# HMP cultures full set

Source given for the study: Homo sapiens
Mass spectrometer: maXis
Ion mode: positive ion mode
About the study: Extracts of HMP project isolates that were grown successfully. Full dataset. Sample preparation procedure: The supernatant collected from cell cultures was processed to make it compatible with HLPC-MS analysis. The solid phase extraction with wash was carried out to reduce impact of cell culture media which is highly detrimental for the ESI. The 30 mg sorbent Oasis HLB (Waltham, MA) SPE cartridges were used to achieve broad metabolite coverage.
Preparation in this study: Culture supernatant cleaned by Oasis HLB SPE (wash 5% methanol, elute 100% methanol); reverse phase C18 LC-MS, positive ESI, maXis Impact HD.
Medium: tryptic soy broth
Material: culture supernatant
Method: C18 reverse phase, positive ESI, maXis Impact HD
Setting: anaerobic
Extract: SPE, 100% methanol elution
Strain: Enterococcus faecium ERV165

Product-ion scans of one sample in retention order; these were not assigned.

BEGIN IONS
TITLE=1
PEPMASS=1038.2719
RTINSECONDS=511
91.0573 10
147.0658 18
149.0444 37
167.0554 25
207.0335 17
221.0842 19
225.0430 47
226.0432 10
239.0952 67
240.0945 16
241.0912 10
265.0196 6
266.9993 14
281.0510 26
282.0564 6
283.0322 8
285.0111 21
286.0117 8
295.1027 18
299.0622 83
300.0634 22
301.0574 9
341.0156 7
344.9742 17
355.0700 100
356.0702 28
357.0708 13
359.0286 28
360.0293 12
361.0261 6
415.0395 10
429.0908 34
430.0901 18
431.0852 12
503.1064 25
504.1059 14
END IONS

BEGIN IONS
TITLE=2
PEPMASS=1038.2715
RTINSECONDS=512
91.0579 7
147.0650 19
149.0447 34
167.0548 28
207.0318 13
221.0840 28
225.0440 49
226.0434 10
239.0949 74
240.0951 17
267.0001 12
281.0516 30
282.0531 9
285.0091 22
286.0093 9
295.1034 18
299.0623 93
300.0634 24
301.0586 13
341.0155 11
344.9778 14
355.0700 100
356.0713 37
357.0690 20
359.0281 32
360.0300 9
369.1220 8
373.0805 8
415.0359 17
418.9956 8
429.0871 45
430.0876 16
431.0876 14
503.1066 24
504.1074 16
505.1086 10
END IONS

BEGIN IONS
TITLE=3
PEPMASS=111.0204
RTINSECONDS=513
82.0660 7
88.0068 19
88.9999 6
97.0093 100
98.0077 21
99.0145 6
101.0144 4
106.0155 13
END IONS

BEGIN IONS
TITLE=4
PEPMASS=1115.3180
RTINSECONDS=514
149.0450 23
167.0565 12
221.0790 11
223.0623 22
225.0422 25
226.0398 8
239.0936 24
267.0014 18
267.9988 8
268.9817 11
281.0504 15
285.0096 35
299.0583 51
300.0604 19
301.0612 12
303.0238 7
324.9898 11
341.0141 16
355.0688 100
356.0678 39
357.0718 23
359.0274 61
360.0303 16
361.0305 13
371.1031 46
372.1003 10
373.0980 15
415.0417 9
429.0879 21
430.0883 10
431.0829 8
445.1214 32
446.1259 10
503.1122 20
504.1084 10
505.0981 9
END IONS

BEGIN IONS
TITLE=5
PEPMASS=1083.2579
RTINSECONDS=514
223.0649 4
225.0426 4
1079.2627 100
1080.2631 84
1081.2616 49
1083.2610 9
END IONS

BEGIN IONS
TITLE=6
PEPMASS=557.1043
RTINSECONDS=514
189.0266 3
191.0017 13
192.9979 3
207.0324 30
209.0092 18
209.0363 6
223.0615 27
225.0416 100
226.0431 14
227.0425 12
228.0136 4
246.0762 3
265.0225 4
267.0038 5
268.9976 7
281.0582 4
283.0342 11
285.0117 12
299.0646 20
300.0596 6
302.9289 3
355.0723 4
358.9601 3
359.0291 5
382.9763 5
458.9759 4
END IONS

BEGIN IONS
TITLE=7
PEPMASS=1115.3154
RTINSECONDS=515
147.0652 9
149.0445 21
167.0551 13
207.0335 14
221.0860 12
223.0646 15
225.0444 23
239.0943 24
266.9984 17
281.0536 27
285.0104 46
286.0099 10
295.1041 9
299.0631 56
300.0595 14
301.0581 10
341.0192 17
355.0711 100
356.0722 29
357.0673 18
359.0265 46
360.0340 11
371.1014 77
372.1002 32
373.1021 18
429.0877 40
430.0935 15
431.0893 12
445.1194 48
446.1201 13
447.1173 12
503.1090 29
504.1108 12
505.1068 11
519.1396 12
577.1326 10
END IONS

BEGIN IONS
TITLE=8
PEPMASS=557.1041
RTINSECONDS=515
149.0418 8
151.0251 5
168.0581 4
173.9302 4
190.9993 6
196.9774 5
207.0325 20
208.0341 5
209.0127 15
210.0066 5
223.0265 7
223.0675 23
224.0655 7
225.0441 100
226.0419 25
227.0347 10
240.0904 4
266.9944 8
267.9905 3
285.0118 8
298.9127 3
298.9462 3
299.0629 12
300.0668 6
301.0559 4
301.9384 4
323.0119 7
324.9835 10
340.9200 4
370.9354 3
372.9901 4
382.9753 6
403.9557 6
438.9273 3
476.2374 4
499.9589 3
END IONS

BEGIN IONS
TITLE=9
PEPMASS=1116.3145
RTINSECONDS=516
91.0587 9
147.0645 10
149.0446 24
167.0556 20
221.0857 9
223.0636 18
225.0434 29
226.0436 8
239.0947 24
266.9979 22
281.0532 23
282.0512 10
285.0099 39
287.0078 10
299.0608 66
300.0601 21
301.0584 11
324.9850 9
341.0214 18
355.0687 100
356.0716 33
357.0677 21
359.0283 58
360.0283 22
361.0279 14
371.1013 79
372.1025 19
373.0966 9
415.0383 11
429.0898 29
430.0886 11
445.1179 34
446.1218 9
447.1171 15
503.1042 16
504.1118 8
END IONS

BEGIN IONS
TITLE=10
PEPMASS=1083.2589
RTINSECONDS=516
223.0632 6
225.0438 7
1079.2631 100
1080.2616 81
1081.2604 43
1083.2625 8
END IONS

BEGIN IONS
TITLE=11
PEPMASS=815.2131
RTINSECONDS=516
91.0555 6
147.0625 16
149.0443 48
167.0528 24
168.0530 9
207.0313 9
209.0088 10
221.0855 16
225.0421 24
239.0948 59
240.0892 7
241.0935 13
266.9999 19
281.0521 12
282.0489 6
285.0096 32
299.0646 46
300.0642 12
301.0565 12
326.9587 7
344.9755 10
355.0693 100
356.0721 23
357.0706 21
359.0292 16
360.0291 7
400.9815 11
415.0284 8
418.9975 14
429.0891 20
430.0950 10
460.9468 8
489.0536 11
503.1102 7
505.0923 7
518.9577 6
END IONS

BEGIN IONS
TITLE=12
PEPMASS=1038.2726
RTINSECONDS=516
147.0655 13
149.0448 25
167.0555 18
207.0330 11
221.0847 31
222.0854 7
225.0430 33
226.0440 7
239.0952 68
240.0962 14
241.0932 6
266.9993 11
281.0518 26
282.0518 7
283.0374 6
285.0103 16
295.1038 19
299.0624 77
300.0630 18
301.0602 10
341.0185 9
344.9765 9
355.0708 100
356.0714 32
357.0687 19
359.0291 23
360.0297 8
369.1224 9
415.0371 12
429.0896 41
430.0904 16
431.0881 10
503.1085 27
504.1084 12
505.1067 8
577.1270 6
END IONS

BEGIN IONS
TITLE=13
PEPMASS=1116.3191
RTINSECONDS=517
147.0658 11
149.0450 29
167.0548 14
207.0326 11
221.0835 11
223.0655 11
225.0437 28
227.0406 8
239.0974 22
266.9980 24
268.0009 10
281.0500 25
283.0308 8
285.0103 49
286.0112 13
299.0627 67
300.0601 16
341.0164 24
343.0035 10
355.0706 100
356.0712 27
357.0673 23
359.0290 46
360.0263 14
361.0272 12
371.1013 56
372.1034 23
373.0949 8
415.0390 8
429.0873 31
430.0898 15
431.0845 9
445.1211 31
446.1183 12
503.1078 14
504.1072 10
END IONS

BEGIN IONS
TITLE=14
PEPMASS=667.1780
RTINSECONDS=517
91.0597 11
149.0452 54
150.0438 12
167.0499 19
168.0509 7
207.0305 20
212.9574 8
221.0867 22
223.0642 16
225.0414 28
227.0418 12
239.0968 41
240.0931 11
248.9980 8
266.9970 13
268.0144 8
281.0493 16
282.0518 7
285.0081 20
299.0616 11
324.9821 12
341.0155 10
344.9749 8
355.0683 27
359.0283 100
360.0295 17
361.0291 10
371.1313 9
373.0851 11
419.0021 7
419.9927 11
429.0853 40
430.0871 25
431.0934 15
447.1078 8
491.0468 8
END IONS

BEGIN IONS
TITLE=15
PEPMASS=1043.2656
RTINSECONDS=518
91.0578 14
147.0656 26
149.0454 54
150.0451 12
167.0557 43
207.0328 17
221.0844 40
222.0853 13
225.0433 61
226.0438 23
227.0401 17
239.0952 85
240.0958 28
241.0929 24
266.9993 21
281.0512 33
282.0508 16
283.0454 19
285.0105 29
299.0620 100
300.0624 46
301.0598 42
344.9784 16
355.0705 74
356.0715 45
357.0679 49
358.0691 13
359.0297 34
360.0303 16
361.0277 21
429.0901 30
430.0902 20
431.0883 27
503.1074 13
504.1094 13
505.1071 21
END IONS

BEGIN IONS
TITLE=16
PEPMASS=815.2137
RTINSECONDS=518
91.0579 5
129.1224 5
147.0659 11
149.0449 16
150.0418 5
151.0427 6
167.0561 26
207.0320 9
208.0358 7
221.0826 15
225.0426 42
239.0955 21
267.0021 7
268.9767 5
281.0471 16
284.0296 8
285.0121 21
287.0053 13
299.0598 64
300.0650 14
301.0652 5
344.9752 21
355.0696 100
356.0711 28
357.0660 23
358.0674 10
359.0313 7
360.0326 6
400.9859 8
402.9835 6
415.0432 22
429.0822 16
430.0849 9
460.9640 7
503.1082 11
577.1232 5
END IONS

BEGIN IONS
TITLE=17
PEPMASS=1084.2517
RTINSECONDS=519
223.0632 10
225.0432 6
1079.2715 3
1080.2625 100
1081.2607 73
1082.2617 36
1084.2622 5
END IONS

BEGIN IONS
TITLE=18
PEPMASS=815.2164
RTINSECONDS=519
149.0476 28
151.0387 8
165.0796 8
167.0593 10
169.0558 8
207.0337 7
221.0854 19
225.0438 27
226.0398 8
239.0958 61
240.0962 17
267.0005 11
268.9826 10
281.0543 14
282.0510 8
283.0300 10
283.0544 9
285.0105 23
287.0005 9
295.0959 7
299.0606 62
300.0645 21
344.9852 19
355.0698 100
356.0675 62
357.0687 26
358.0657 9
359.0316 21
360.0312 8
415.0381 15
416.0290 7
416.0605 7
429.0925 15
503.1013 9
504.1088 15
577.1159 7
END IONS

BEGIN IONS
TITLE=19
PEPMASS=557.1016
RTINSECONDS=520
91.0595 4
125.9866 4
147.0651 5
148.0710 3
151.0228 3
166.9379 5
190.9978 4
202.9974 4
207.0307 29
209.0097 9
209.0286 8
210.0114 4
221.0838 5
223.0641 40
225.0439 100
226.0441 39
227.0283 17
228.0184 6
241.0719 4
265.0219 7
266.0285 3
266.9963 6
283.0385 6
286.0192 3
299.0682 11
310.9764 6
326.9616 5
326.9973 3
341.0148 6
342.9949 7
344.9748 7
352.8435 4
378.8828 4
384.9861 4
400.9976 4
462.9452 4
END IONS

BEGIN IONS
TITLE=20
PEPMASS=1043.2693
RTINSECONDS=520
147.0653 20
149.0449 51
167.0559 38
207.0320 15
221.0840 39
222.0853 13
225.0432 58
226.0425 15
227.0411 16
239.0950 86
240.0969 29
241.0947 32
266.9994 21
281.0523 26
282.0534 17
285.0123 28
295.1027 19
299.0624 96
300.0618 42
301.0600 42
344.9761 17
355.0702 100
356.0712 63
357.0684 67
358.0695 17
359.0280 31
360.0300 19
361.0257 17
415.0345 14
429.0897 36
430.0898 24
431.0870 32
503.1074 18
504.1069 21
505.1072 27
506.1065 14
END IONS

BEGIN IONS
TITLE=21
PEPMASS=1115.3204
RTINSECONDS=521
147.0667 9
149.0432 17
167.0575 18
207.0316 11
221.0884 7
223.0616 17
225.0439 24
239.0929 16
266.9984 9
281.0502 19
285.0098 40
286.0068 9
287.0058 7
299.0613 61
300.0645 23
301.0624 8
341.0202 15
343.0146 7
355.0692 100
356.0708 26
357.0716 16
359.0284 28
360.0271 12
361.0251 8
371.1016 69
372.1039 20
373.0954 20
429.0886 28
430.0889 16
431.0928 9
445.1198 46
446.1225 17
447.1190 8
503.1068 21
504.1028 14
505.1088 7
END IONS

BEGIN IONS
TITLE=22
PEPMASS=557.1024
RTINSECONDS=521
147.0640 4
149.0493 5
151.0484 5
167.0575 4
190.9990 3
191.0326 5
207.0291 9
208.0307 8
209.0118 6
209.0319 5
210.0108 5
223.0616 50
224.0452 4
224.0800 6
225.0132 5
225.0432 100
226.0453 11
227.0230 19
227.0444 10
229.0005 4
230.1590 4
261.0363 4
267.0050 7
269.9844 6
281.0426 10
283.0326 5
299.0604 23
300.0628 5
323.0162 4
325.9991 5
340.9993 4
359.0304 5
397.0296 5
444.9562 4
472.9408 4
534.9587 5
END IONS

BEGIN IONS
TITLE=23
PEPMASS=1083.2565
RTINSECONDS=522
223.0632 5
225.0425 4
1079.2629 100
1080.2626 79
1081.2595 46
1083.2584 8
END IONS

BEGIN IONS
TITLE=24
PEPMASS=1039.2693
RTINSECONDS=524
147.0655 13
149.0452 25
167.0548 25
207.0325 10
221.0837 20
225.0429 43
226.0421 8
239.0953 55
240.0951 16
241.0934 11
265.0178 8
266.9984 10
281.0520 18
285.0086 24
295.1041 11
299.0623 73
300.0610 24
301.0604 8
341.0154 8
344.9760 12
355.0706 100
356.0709 32
357.0674 20
359.0276 31
360.0229 7
361.0243 8
369.1229 8
373.0839 7
415.0354 13
429.0863 38
430.0894 17
431.0889 13
503.1073 32
504.1107 10
505.1088 11
577.1255 8
END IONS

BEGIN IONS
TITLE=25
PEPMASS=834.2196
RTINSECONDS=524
147.0656 7
149.0450 12
167.0560 7
207.0292 14
223.0631 50
224.0630 9
225.0432 51
226.0446 12
227.0378 8
265.0163 7
267.0008 20
281.0517 18
283.0286 14
285.0107 37
286.0116 8
287.0107 7
297.0832 9
298.0814 9
299.0632 60
300.0605 20
301.0614 9
341.0281 6
355.0690 51
356.0702 17
357.0677 11
359.0291 28
360.0284 8
371.1003 100
372.1014 40
373.0946 16
429.0879 27
430.0893 11
431.0910 7
445.1196 29
446.1226 9
447.1129 8
END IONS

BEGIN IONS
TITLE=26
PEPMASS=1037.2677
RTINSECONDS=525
147.0638 25
149.0454 45
167.0554 29
207.0318 13
221.0847 47
222.0848 9
223.0709 9
225.0433 54
239.0959 82
240.0929 20
241.0996 16
267.0007 16
268.9812 9
281.0519 24
283.0533 10
285.0076 35
295.1059 12
299.0608 100
300.0609 30
301.0592 10
344.9748 26
346.9760 9
355.0698 92
356.0702 26
357.0752 23
359.0294 46
360.0277 26
369.1236 11
415.0363 21
417.0306 10
429.0888 44
430.0877 25
431.0858 15
503.1071 34
504.1080 21
505.1053 12
END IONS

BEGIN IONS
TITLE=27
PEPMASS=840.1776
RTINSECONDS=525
149.0452 6
207.0313 12
209.0096 4
223.0648 20
224.0653 7
225.0430 16
226.0427 10
227.0422 4
267.0060 4
268.9860 9
281.0523 6
283.0461 4
285.0100 11
286.0117 4
297.0813 6
298.0937 6
299.0630 21
300.0590 11
301.0627 14
341.0181 5
355.0694 17
356.0694 13
357.0708 10
358.0659 6
359.0239 6
371.1012 20
372.1031 15
373.0976 16
374.1049 8
429.0863 6
430.0934 4
431.0903 7
445.1147 9
446.1230 9
447.1234 14
840.1774 100
END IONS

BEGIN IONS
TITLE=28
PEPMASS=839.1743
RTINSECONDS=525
149.0442 5
207.0291 4
223.0635 13
224.0618 5
225.0422 14
226.0452 4
266.9993 4
268.0023 3
281.0511 5
283.0336 4
285.0096 7
287.0045 4
297.0826 8
298.0807 4
299.0627 20
300.0624 7
301.0586 7
341.0164 3
355.0712 19
356.0703 10
357.0705 9
359.0313 6
360.0345 7
361.0247 4
371.1021 29
372.1020 23
373.0962 21
374.1006 6
429.0877 6
430.0908 10
431.0859 9
445.1165 7
446.1195 10
447.1168 12
836.2216 4
839.1746 100
END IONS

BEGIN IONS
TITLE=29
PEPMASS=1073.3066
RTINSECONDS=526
149.0419 13
207.0341 15
223.0627 17
225.0413 26
226.0441 21
265.0226 8
266.9983 14
267.9902 10
268.9749 11
281.0513 30
283.0350 9
284.0420 7
285.0075 37
287.0012 8
297.0818 16
299.0608 47
300.0630 8
301.0595 10
341.0144 21
355.0690 100
356.0720 25
357.0701 20
359.0267 53
360.0247 15
361.0228 9
371.0962 93
372.0999 38
373.0759 11
373.1054 17
429.0895 54
430.0866 11
445.1203 51
446.1216 19
447.1210 17
503.1124 23
519.1376 18
END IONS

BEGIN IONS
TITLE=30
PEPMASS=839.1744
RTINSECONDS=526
149.0452 3
167.0543 3
207.0337 5
208.0308 3
223.0622 12
224.0665 4
225.0446 13
226.0459 4
227.0397 3
267.0008 4
268.9932 4
281.0522 4
282.0537 4
285.0084 9
297.0826 6
298.0829 3
299.0623 14
300.0620 8
301.0620 6
355.0692 13
356.0706 8
357.0695 8
359.0309 8
371.1013 23
372.1049 20
373.0974 16
374.0988 4
429.0882 7
430.0891 5
431.0862 7
445.1183 9
446.1215 10
447.1188 10
448.1175 3
449.1136 3
839.1760 100
END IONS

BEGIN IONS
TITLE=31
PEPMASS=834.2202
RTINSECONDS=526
149.0460 12
167.0556 15
207.0330 15
209.0145 8
223.0646 49
224.0643 16
225.0424 57
226.0436 13
250.9678 7
265.0160 9
266.9975 27
268.9823 10
281.0501 37
282.0537 7
283.0316 11
285.0102 61
286.0080 17
297.0824 19
298.0790 7
299.0616 82
300.0624 20
301.0615 10
341.0188 7
355.0692 48
356.0695 24
357.0700 8
359.0279 16
360.0315 10
371.1016 100
372.0999 30
373.0997 12
429.0892 20
430.0876 15
445.1207 46
446.1219 20
447.1090 6
END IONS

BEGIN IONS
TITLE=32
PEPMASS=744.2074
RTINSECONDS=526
149.0450 12
167.0551 27
221.0901 8
225.0397 36
239.0902 26
240.1005 8
248.9899 7
268.9761 8
281.0497 19
283.0246 10
284.0309 8
285.0108 12
286.0084 6
299.0640 100
300.0622 18
301.0611 15
324.9777 7
326.9646 7
341.0136 13
344.9717 9
355.0679 32
359.0271 52
360.0311 7
361.0274 10
403.9565 7
415.0344 9
416.0351 8
417.0320 12
429.0929 64
430.0789 11
431.0899 12
490.1071 7
503.1078 54
504.1091 28
506.1176 10
740.6003 7
END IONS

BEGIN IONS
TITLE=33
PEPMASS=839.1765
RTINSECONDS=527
167.0567 3
207.0297 3
223.0638 15
225.0490 6
226.0448 5
227.0387 2
266.9999 6
268.0008 2
281.0512 4
282.0509 3
285.0100 9
286.0146 4
287.0083 3
297.0808 5
298.0836 2
299.0605 17
300.0619 8
301.0595 4
341.0172 3
355.0697 17
356.0719 9
357.0674 10
359.0290 5
361.0274 4
371.1018 19
372.1024 14
373.0999 16
374.1067 5
375.0978 3
429.0853 4
430.0893 6
431.0860 9
445.1198 6
446.1242 9
447.1211 9
839.1749 100
END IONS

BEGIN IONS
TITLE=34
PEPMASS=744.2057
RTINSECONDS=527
91.0580 6
149.0464 21
167.0578 15
191.0008 5
207.0323 11
223.0574 6
225.0402 26
227.0183 6
239.0937 30
240.1031 6
241.0891 9
267.0019 7
267.0323 7
281.0526 28
283.0323 7
285.0215 14
286.0092 5
299.0616 100
300.0640 5
301.0612 10
302.0626 6
341.0182 10
344.9760 28
355.0571 14
356.0771 7
357.0700 5
359.0309 34
361.0233 6
415.0358 7
416.0347 8
429.0922 36
430.0938 18
503.1052 32
504.1088 16
505.1057 8
744.2037 16
END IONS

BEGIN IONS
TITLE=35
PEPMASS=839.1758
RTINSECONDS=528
149.0449 3
207.0332 5
223.0643 9
224.0693 6
225.0430 11
226.0431 3
227.0403 4
266.9990 3
281.0546 4
282.0556 3
285.0106 7
286.0042 4
297.0816 6
299.0611 11
300.0648 8
301.0597 6
355.0679 12
356.0724 14
357.0677 12
359.0298 4
360.0287 3
361.0247 3
371.1015 21
372.1028 23
373.0992 18
374.1011 5
375.0965 2
429.0888 10
430.0900 9
431.0829 6
445.1172 11
446.1205 8
447.1246 7
448.1190 3
505.1060 2
839.1756 100
END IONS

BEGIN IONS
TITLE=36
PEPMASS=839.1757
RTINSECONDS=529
101.0710 2
167.0540 3
207.0359 4
223.0613 13
224.0671 3
225.0424 7
226.0459 2
281.0458 2
282.0538 2
285.0130 5
286.0099 3
287.0105 2
297.0842 4
298.0838 3
299.0647 9
300.0646 4
301.0606 2
355.0684 11
356.0684 8
357.0701 12
360.0249 4
361.0314 3
371.1013 18
372.1026 8
373.0972 10
374.0950 5
429.0894 3
430.0884 6
431.0889 5
432.0825 2
445.1158 6
446.1207 6
447.1231 4
449.1069 3
836.2943 2
839.1762 100
END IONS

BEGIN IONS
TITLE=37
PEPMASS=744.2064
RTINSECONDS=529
147.0629 11
149.0448 30
150.0457 10
167.0554 43
169.0610 11
221.0816 12
225.0444 15
239.0953 31
240.0984 14
281.0512 27
282.0512 13
283.0333 16
295.1077 12
299.0623 100
299.1010 10
300.0647 18
301.0617 16
313.1147 12
341.0193 15
345.9821 11
355.0675 30
356.0735 9
358.0674 9
359.0319 33
369.1162 9
400.9830 9
415.0460 14
417.0315 9
429.0856 47
430.0871 18
431.0717 9
503.1079 58
504.1077 48
505.1101 21
506.1056 16
744.2055 15
END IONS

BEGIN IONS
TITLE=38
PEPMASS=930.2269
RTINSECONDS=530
99.0799 7
147.0652 5
167.0528 4
184.8907 7
225.0414 6
250.9688 4
266.9967 5
281.0640 4
285.0110 6
299.0639 19
300.0641 5
303.0223 3
355.0739 8
356.0777 7
357.0683 8
359.0249 4
359.0592 6
360.0277 4
371.0986 16
372.0950 13
373.1009 9
374.0918 4
430.0811 4
431.0840 5
432.0842 6
446.1301 4
447.1110 6
448.1104 5
449.1885 3
522.1307 5
927.2072 4
927.2787 4
927.3289 7
928.2369 7
928.2940 3
930.2278 100
END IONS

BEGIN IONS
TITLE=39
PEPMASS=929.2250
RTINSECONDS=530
149.0452 2
167.0569 2
191.0013 2
207.0329 2
223.0638 4
225.0416 8
226.0386 2
227.0345 2
266.9984 2
268.9961 2
281.0515 3
282.0536 2
283.0346 2
285.0072 7
297.0812 3
298.0804 2
299.0624 12
300.0605 6
301.0680 4
355.0711 11
356.0657 7
357.0710 4
359.0269 6
360.0305 2
361.0258 2
371.1003 22
372.1033 12
373.1032 8
374.1004 4
429.0871 4
430.0884 5
431.0836 2
445.1202 5
446.1203 3
447.1180 6
929.2245 100
END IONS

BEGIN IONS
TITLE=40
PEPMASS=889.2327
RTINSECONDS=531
91.0581 13
147.0672 8
149.0447 34
167.0547 27
191.0019 11
207.0310 8
221.0856 47
225.0420 56
226.0443 12
239.0961 87
240.0953 22
241.0911 9
267.0014 16
281.0524 21
283.0371 13
285.0090 27
286.0072 13
295.1025 32
299.0625 83
300.0643 16
301.0588 22
341.0161 25
344.9819 11
355.0681 97
356.0695 34
357.0718 11
359.0278 52
360.0250 10
369.1229 9
400.9823 9
403.9621 9
418.9981 12
421.0031 8
429.0870 100
430.0910 48
431.0839 19
END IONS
